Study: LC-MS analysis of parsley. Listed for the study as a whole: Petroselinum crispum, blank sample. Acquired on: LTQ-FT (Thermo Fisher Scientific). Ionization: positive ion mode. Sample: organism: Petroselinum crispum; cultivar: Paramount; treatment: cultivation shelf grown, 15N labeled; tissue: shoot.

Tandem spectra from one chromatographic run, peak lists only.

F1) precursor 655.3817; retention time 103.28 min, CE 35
491.4077   33; 549.3977   323; 550.4004   82; 563.3585   484; 564.4383   94; 597.4033   999; 598.4945   270

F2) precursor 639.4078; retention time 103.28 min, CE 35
441.4734   30; 475.4578   31; 489.3683   33; 533.4350   78; 547.4202   161; 581.4492   999; 582.5489   268

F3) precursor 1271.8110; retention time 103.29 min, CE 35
829.7983   995; 854.0433   561; 938.1858   999; 1171.1606   873; 1183.2655   873; 1234.8013   685

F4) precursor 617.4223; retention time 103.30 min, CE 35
221.2133   147; 331.3236   67; 366.3610   90; 375.3392   111; 391.1355   119; 392.4760   70; 432.4136   58; 433.3133   77; 448.4218   58; 452.3468   51; 527.4734   69; 544.4713   65; 560.5652   265; 561.4044   134; 582.3986   83; 583.6045   123; 600.4902   999; 601.4405   783

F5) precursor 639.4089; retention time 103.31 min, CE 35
441.3961   35; 475.4283   38; 489.4734   36; 533.4183   109; 547.4250   161; 581.4555   999; 582.5322   172

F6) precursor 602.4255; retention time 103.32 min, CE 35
221.1420   164; 222.0591   444; 223.2820   278; 224.1510   258; 300.3347   137; 333.2100   105; 363.3839   156; 366.3148   110; 393.3244   208; 394.4086   203; 421.4520   143; 433.2606   130; 434.3716   214; 509.4515   142; 510.6166   241; 546.5399   487; 583.9625   173; 584.6085   999

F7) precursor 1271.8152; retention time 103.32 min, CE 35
769.5101   369; 770.5597   536; 1098.6477   526; 1155.9800   474; 1211.8501   580; 1213.8644   999

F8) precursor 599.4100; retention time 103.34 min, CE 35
207.1926   126; 209.2394   156; 221.1063   999; 223.1095   184; 247.2575   145; 251.1620   127; 287.3406   132; 299.1940   277; 365.4160   173; 387.4075   315; 391.3358   475; 413.3403   177; 419.3514   396; 431.3543   331; 507.4709   488; 543.4741   272; 563.4553   143; 581.4510   929

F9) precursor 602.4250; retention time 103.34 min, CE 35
196.0876   110; 208.0485   202; 209.1497   172; 222.1052   229; 222.9885   167; 224.0367   159; 225.2796   132; 288.3187   132; 314.1075   100; 420.3852   119; 422.5134   119; 433.3446   277; 434.3878   188; 446.5052   100; 510.5385   297; 546.4573   178; 582.5278   102; 584.5012   999

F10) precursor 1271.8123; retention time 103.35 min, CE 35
990.6780   526; 1183.7161   999; 1241.0989   368

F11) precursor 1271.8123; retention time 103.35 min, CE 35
830.6747   309; 842.6055   999; 941.6942   385; 1007.8500   386; 1138.2972   346; 1141.6208   232; 1226.5591   347; 1254.6937   577

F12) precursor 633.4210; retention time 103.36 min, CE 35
209.1409   52; 216.2451   39; 221.0354   90; 235.1433   58; 389.4272   44; 407.3826   52; 425.2406   37; 445.6952   45; 477.7689   52; 513.3682   48; 532.4590   30; 541.4807   125; 559.1264   43; 569.3728   69; 575.4672   149; 597.3971   142; 614.4749   30; 615.4874   999

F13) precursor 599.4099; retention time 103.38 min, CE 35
181.0261   118; 207.1334   118; 209.2147   162; 221.0804   939; 223.2784   142; 247.2106   132; 299.3256   286; 365.3890   165; 377.3463   140; 387.3878   268; 391.3249   403; 413.4242   130; 419.3521   378; 431.3508   323; 507.4691   722; 543.3586   222; 563.5350   143; 581.4642   999

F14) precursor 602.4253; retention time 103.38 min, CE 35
182.0880   86; 221.2027   98; 222.1492   197; 224.0068   114; 238.9014   71; 389.2859   77; 390.2819   65; 393.2339   129; 420.3783   79; 421.4272   94; 433.3745   68; 509.5429   115; 510.4903   250; 544.4205   108; 546.5258   82; 566.5010   113; 582.6734   94; 584.5246   999

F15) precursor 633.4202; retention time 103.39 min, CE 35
186.1489   59; 205.1363   55; 221.2559   197; 287.3389   90; 289.2823   62; 312.2126   55; 369.1996   66; 409.3059   62; 424.3386   73; 479.2975   76; 521.0998   62; 531.3369   73; 540.4000   62; 563.4361   62; 588.7398   62; 597.5212   380; 599.3194   62; 615.5450   999

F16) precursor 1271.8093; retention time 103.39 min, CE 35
589.8180   301; 947.8999   234; 967.6791   334; 1041.7749   999; 1107.5319   201; 1108.7979   600; 1254.5315   367

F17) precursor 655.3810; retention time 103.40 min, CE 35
506.4668   43; 507.6064   36; 549.3193   58; 550.3742   209; 551.4412   399; 564.3758   185; 565.4909   424; 597.5408   110; 598.5777   797; 599.3969   999; 638.7960   63; 639.5826   91

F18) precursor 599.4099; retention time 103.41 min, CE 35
207.1922   101; 209.1460   97; 221.1779   561; 223.2307   90; 287.3374   78; 299.3246   134; 365.3566   99; 377.4088   119; 387.4623   155; 391.3005   248; 413.4310   96; 419.4361   211; 431.4528   174; 441.3505   98; 507.4165   999; 543.4312   134; 563.5118   126; 581.4645   708

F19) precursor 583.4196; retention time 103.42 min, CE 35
207.1161   38; 221.1878   82; 277.3314   31; 283.2456   34; 301.1575   31; 357.3003   59; 375.4330   116; 403.4033   103; 490.7594   38; 491.5184   133; 509.6031   36; 547.5919   92; 565.3557   999

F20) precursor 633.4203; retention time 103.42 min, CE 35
221.2216   88; 222.2080   83; 263.0967   55; 281.1739   50; 285.2704   72; 311.1332   94; 377.1636   81; 389.4586   55; 417.4290   58; 435.4788   132; 473.5414   83; 541.4461   198; 547.7670   58; 553.1037   58; 555.0768   50; 587.4714   75; 597.6225   215; 615.5179   999

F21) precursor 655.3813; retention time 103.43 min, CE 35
506.2765   38; 549.7228   37; 550.3514   286; 551.4764   220; 563.5797   113; 564.3895   399; 565.4633   270; 597.7205   92; 598.4328   999; 599.4075   800; 625.2516   57; 638.6481   50; 639.6272   125

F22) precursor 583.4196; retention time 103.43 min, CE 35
203.1718   36; 221.2113   105; 277.3373   40; 291.1988   36; 301.3272   34; 317.0665   35; 371.4048   45; 375.3414   134; 385.3640   43; 403.4336   98; 491.4880   141; 503.5372   40; 509.4533   46; 527.4339   69; 547.4665   106; 548.4641   37; 565.4698   999; 566.5638   505

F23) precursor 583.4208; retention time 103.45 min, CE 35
203.1827   37; 207.2123   39; 209.1252   37; 221.1487   172; 235.1739   37; 275.2353   36; 349.4016   39; 375.4098   133; 385.4124   38; 401.4408   33; 403.4904   102; 491.5125   229; 503.4869   34; 509.5023   73; 527.5092   55; 547.5290   101; 564.7027   174; 565.4660   999

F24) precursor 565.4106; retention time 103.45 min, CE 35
181.0767   120; 207.1800   127; 209.0785   143; 221.0441   390; 223.1521   125; 259.2843   106; 271.1847   106; 277.3336   132; 287.2926   121; 291.2894   106; 311.2305   184; 357.3445   329; 371.3208   145; 385.3724   288; 407.3922   158; 473.4566   999; 509.5134   231; 547.4572   776

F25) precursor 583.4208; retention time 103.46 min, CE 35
207.1749   57; 221.1532   132; 277.3296   37; 297.2847   36; 301.3382   55; 357.3979   44; 371.1752   49; 375.3469   131; 376.4340   39; 385.4686   46; 403.4244   71; 491.5423   166; 492.5462   57; 509.4569   67; 527.4830   45; 547.4469   110; 565.4661   999; 566.4277   391

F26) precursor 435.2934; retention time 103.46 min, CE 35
130.0487   112; 134.9810   260; 137.1027   121; 144.8768   102; 185.2401   93; 209.1712   93; 225.1125   121; 279.1984   131; 296.8454   223; 324.0010   93; 330.2791   223; 336.3561   93; 352.3783   121; 353.4381   112; 399.4242   103; 406.2841   102; 417.3423   999; 421.2881   232

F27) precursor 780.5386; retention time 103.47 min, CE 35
479.3932   81; 501.9560   80; 563.9311   84; 581.5332   558; 583.6008   999; 586.5246   92; 601.3724   153; 637.4771   77; 641.3361   74; 687.5283   193; 688.5077   167; 709.2505   146; 714.5571   99; 719.5231   120; 734.8195   91; 745.5832   244; 761.7604   349; 763.1075   296

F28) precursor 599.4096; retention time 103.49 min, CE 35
209.1439   59; 221.1069   212; 281.2715   48; 299.2847   56; 359.3754   57; 364.2792   52; 365.3939   49; 373.3406   44; 377.3025   103; 391.3304   110; 419.4183   72; 441.3630   83; 493.4957   51; 507.4219   999; 508.4572   53; 563.4797   139; 581.4788   803; 582.5636   138

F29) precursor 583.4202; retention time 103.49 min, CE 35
211.1327   58; 221.1223   244; 235.1844   57; 247.1913   65; 287.2359   57; 301.2283   53; 349.3719   65; 357.4068   58; 375.4175   172; 379.2681   49; 385.4197   61; 403.4248   118; 491.3243   398; 509.5419   83; 527.4233   50; 547.5696   165; 564.6887   124; 565.4793   999

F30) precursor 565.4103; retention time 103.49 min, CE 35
181.0892   128; 207.1230   150; 209.1908   140; 221.1678   354; 247.2033   140; 265.2043   157; 273.1984   108; 287.3262   119; 311.2432   150; 329.2615   113; 357.3641   347; 371.3933   122; 379.4150   117; 385.4734   238; 407.3210   174; 473.4781   999; 509.4298   347; 547.6066   725

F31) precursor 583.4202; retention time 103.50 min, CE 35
199.0108   45; 207.1427   54; 221.2219   119; 247.1558   44; 287.1960   44; 373.2856   45; 375.4260   96; 377.3587   60; 385.3039   45; 403.3071   120; 404.4158   49; 491.4525   221; 492.5129   98; 509.5273   44; 527.4455   69; 547.5223   82; 565.4706   999; 566.5054   375

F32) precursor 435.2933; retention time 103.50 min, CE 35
155.1715   199; 223.2481   475; 233.0110   199; 246.1063   238; 264.1262   276; 269.8518   219; 271.3105   286; 287.1501   298; 297.0258   218; 299.1716   296; 313.3875   770; 335.1807   731; 341.3450   356; 342.6960   610; 352.4158   198; 355.0004   258; 377.3380   709; 417.3537   999

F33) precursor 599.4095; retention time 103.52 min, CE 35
209.1659   58; 221.1301   193; 233.2592   44; 281.3179   52; 299.3470   58; 359.4108   50; 364.3302   52; 373.2914   47; 377.3120   97; 391.4131   85; 419.3141   57; 441.3970   89; 493.4413   60; 507.4345   999; 508.4820   54; 563.4714   130; 581.4460   782; 582.5431   137

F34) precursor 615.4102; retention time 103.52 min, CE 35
207.1365   81; 221.1773   198; 222.0973   75; 233.2577   59; 286.3160   196; 313.2713   71; 377.3885   77; 390.3559   59; 391.2035   69; 431.3385   77; 502.8766   72; 524.4952   282; 525.3263   333; 543.1672   63; 559.6340   144; 581.5604   117; 598.4518   98; 599.5201   999

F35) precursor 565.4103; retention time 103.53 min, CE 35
207.1599   116; 209.2107   109; 221.1410   328; 247.2194   118; 265.2150   89; 301.3046   130; 311.2350   101; 315.3726   88; 329.3631   114; 331.2704   96; 357.3793   237; 371.3870   88; 385.3988   217; 407.4050   134; 473.3771   999; 485.4096   103; 509.5144   293; 547.4849   632

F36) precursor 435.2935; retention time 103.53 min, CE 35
195.2091   197; 197.1987   252; 232.2332   308; 233.2666   252; 238.7717   308; 241.0872   252; 275.2253   307; 298.7382   335; 309.2238   502; 317.3382   502; 319.2260   224; 335.3180   703; 357.4338   419; 377.4550   449; 392.2895   197; 417.2489   999

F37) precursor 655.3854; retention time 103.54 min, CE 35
457.1974   32; 491.2040   34; 549.3599   341; 563.3918   451; 597.4447   999; 637.4573   48

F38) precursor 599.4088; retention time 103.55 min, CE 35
207.2347   42; 209.2342   49; 221.1921   160; 299.3085   45; 359.4265   48; 364.3834   44; 365.4260   41; 373.2467   39; 377.4092   79; 391.3652   85; 441.3927   85; 489.4265   40; 493.4484   48; 507.4331   999; 508.4000   45; 563.4666   116; 581.4746   700; 582.4753   109

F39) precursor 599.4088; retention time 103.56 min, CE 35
221.1835   94; 222.2197   76; 223.1709   43; 238.2483   42; 300.2875   42; 365.3853   46; 366.3313   58; 378.4047   46; 379.4313   45; 393.3590   37; 443.1927   38; 495.4346   48; 508.4451   301; 509.4362   803; 545.4565   44; 547.5544   37; 565.5734   148; 583.4490   999

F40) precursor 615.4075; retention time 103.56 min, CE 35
177.0016   66; 191.0000   71; 221.1826   114; 222.1377   102; 286.2358   246; 287.2161   192; 288.2779   148; 288.9940   66; 298.3517   68; 309.2437   70; 310.3553   60; 379.3750   205; 524.4096   390; 525.4377   569; 580.6187   143; 581.5494   112; 598.6790   225; 599.5045   999

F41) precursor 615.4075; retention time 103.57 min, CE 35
221.1847   243; 222.1771   100; 233.2300   75; 234.1007   65; 285.1125   72; 286.2297   332; 287.2841   178; 312.3257   61; 377.4370   155; 378.3663   112; 389.4180   67; 390.3567   64; 505.4371   66; 523.4078   721; 524.4323   999; 580.4288   112; 597.4587   184; 598.4702   635

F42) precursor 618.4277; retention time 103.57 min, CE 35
221.1617   198; 286.2398   296; 287.2931   160; 288.3533   133; 315.0924   84; 343.3804   58; 379.4531   102; 391.2852   131; 524.6776   168; 525.4150   448; 526.4460   148; 537.4522   69; 559.6118   91; 560.5690   60; 581.5892   122; 582.5526   95; 599.4810   999; 600.4705   825

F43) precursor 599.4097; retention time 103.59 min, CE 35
209.2668   45; 210.1312   36; 221.2094   73; 222.2654   65; 223.2161   42; 233.2100   38; 366.2897   37; 378.2955   39; 379.4142   66; 392.3948   38; 443.4143   50; 491.5893   51; 507.6552   66; 508.4916   264; 509.5108   740; 527.5436   38; 565.5643   120; 583.5682   999

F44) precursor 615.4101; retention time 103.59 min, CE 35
209.1319   42; 221.1448   167; 233.1443   63; 237.1765   44; 285.2599   55; 286.2011   173; 299.3151   50; 312.2522   65; 315.3278   59; 377.3456   99; 389.3424   77; 407.2845   61; 441.4247   62; 505.3795   75; 523.3854   999; 557.4328   49; 579.5209   78; 597.4658   471

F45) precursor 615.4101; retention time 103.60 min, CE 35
207.2550   53; 221.0787   127; 253.0492   86; 271.1719   64; 286.2673   181; 298.7233   73; 308.1761   70; 323.3637   83; 365.4497   57; 379.3036   68; 409.4404   57; 517.6600   66; 524.4337   285; 525.4233   761; 559.5684   82; 581.6371   143; 599.5097   999; 602.5142   68

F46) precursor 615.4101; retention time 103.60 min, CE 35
207.1512   57; 221.0762   208; 233.1262   71; 247.2516   52; 285.3022   78; 286.2899   304; 287.3476   128; 297.3181   56; 299.2990   53; 312.2425   80; 377.3040   117; 378.4128   68; 389.3440   90; 523.4004   999; 524.5024   380; 579.4615   75; 597.4496   457; 598.4919   283

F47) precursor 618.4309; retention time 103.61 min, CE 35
207.0732   66; 221.1319   280; 286.1762   347; 288.3208   110; 311.3748   73; 367.8469   77; 379.3928   93; 393.4663   107; 407.3948   70; 467.4735   93; 525.3676   454; 526.4894   321; 543.2540   80; 560.4804   328; 581.4610   208; 582.4769   122; 599.4881   999; 600.4927   931

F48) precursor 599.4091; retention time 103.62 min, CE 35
209.1248   44; 221.0798   115; 222.1609   107; 223.1372   40; 237.2128   45; 281.3337   48; 353.4047   41; 378.4126   63; 379.3724   61; 392.4776   71; 393.4523   47; 419.3176   56; 443.4270   55; 491.4922   45; 508.4211   348; 509.4355   803; 565.5775   170; 583.4781   999

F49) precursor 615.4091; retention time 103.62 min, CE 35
207.2311   46; 209.1310   41; 221.1489   162; 225.1550   43; 233.1442   68; 261.2678   43; 285.1609   55; 286.2280   210; 312.3224   64; 377.3927   104; 389.3531   72; 407.3709   45; 441.2994   46; 505.4105   49; 523.4827   999; 579.4813   77; 596.3250   80; 597.4573   489

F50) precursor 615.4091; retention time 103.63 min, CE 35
221.1553   208; 233.2013   61; 235.2130   47; 237.2267   48; 286.2406   241; 287.2189   152; 299.2251   53; 312.2931   69; 313.3496   62; 378.3698   73; 389.2678   98; 407.3880   47; 523.4205   999; 524.4892   616; 579.4953   73; 580.5507   51; 597.4977   442; 598.4841   404

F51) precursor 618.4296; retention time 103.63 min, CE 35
209.2302   200; 221.0842   96; 225.1642   117; 259.9690   118; 271.3342   139; 280.1840   79; 286.2399   260; 288.2423   117; 300.3174   88; 304.2506   71; 335.8048   101; 524.6213   88; 525.4873   241; 526.4968   84; 559.4551   84; 560.5308   192; 599.4886   999; 600.5486   995

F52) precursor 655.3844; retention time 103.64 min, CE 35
457.3434   41; 491.3593   40; 549.3959   288; 563.4485   366; 597.4733   999; 637.5093   55

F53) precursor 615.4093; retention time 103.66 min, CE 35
207.1316   52; 209.2163   58; 221.1470   180; 233.1116   68; 261.2110   46; 285.2558   67; 286.1851   268; 312.2966   53; 377.4264   133; 389.3795   46; 407.4645   45; 441.3524   63; 505.5058   60; 523.4188   999; 557.5118   49; 579.5139   77; 596.3928   70; 597.5536   638

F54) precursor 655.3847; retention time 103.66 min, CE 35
457.2759   33; 491.4731   62; 549.3618   316; 563.3516   435; 597.4542   999; 637.5043   43

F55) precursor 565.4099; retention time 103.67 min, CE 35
207.0788   160; 209.2505   135; 221.0734   448; 222.1019   145; 311.3197   271; 357.3173   326; 379.3801   139; 385.3442   201; 386.3022   138; 407.4135   147; 443.3953   135; 473.4128   999; 474.3773   330; 508.4211   324; 509.4846   359; 510.4924   196; 547.4683   796; 548.4743   477

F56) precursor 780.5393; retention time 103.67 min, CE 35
307.1981   40; 335.4064   151; 459.4718   31; 565.5236   124; 581.6550   62; 582.9511   162; 583.5644   999; 601.4882   765; 687.4692   173; 691.4489   34; 694.6340   34; 709.5536   52; 716.7150   32; 727.5922   43; 735.4608   59; 745.3206   120; 761.4019   37; 762.4924   74

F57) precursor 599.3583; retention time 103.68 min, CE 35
209.2394   46; 221.0882   217; 223.1359   49; 233.1521   43; 281.2130   57; 299.2450   59; 364.3339   37; 365.2882   48; 377.3337   73; 391.2887   68; 415.4379   39; 419.3536   47; 441.4822   64; 489.4915   42; 493.4410   38; 507.4207   999; 563.5331   82; 581.5339   419

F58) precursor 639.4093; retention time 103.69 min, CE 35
441.5161   39; 489.4382   31; 533.5309   103; 547.4598   149; 581.5219   999; 621.6509   52

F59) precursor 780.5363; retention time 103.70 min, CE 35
299.3727   43; 323.2427   56; 371.2952   36; 491.5026   42; 537.5984   33; 565.5089   93; 581.5938   150; 583.5273   999; 586.8681   31; 601.5587   580; 636.1862   35; 687.5543   92; 688.8082   52; 727.5861   78; 735.5406   49; 745.4426   200; 762.3274   103; 763.1736   41

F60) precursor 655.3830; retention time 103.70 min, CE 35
457.4001   41; 491.3472   36; 505.3998   51; 549.3896   406; 550.3676   106; 563.3708   481; 564.4979   198; 597.4206   999; 598.4890   411; 637.3821   46
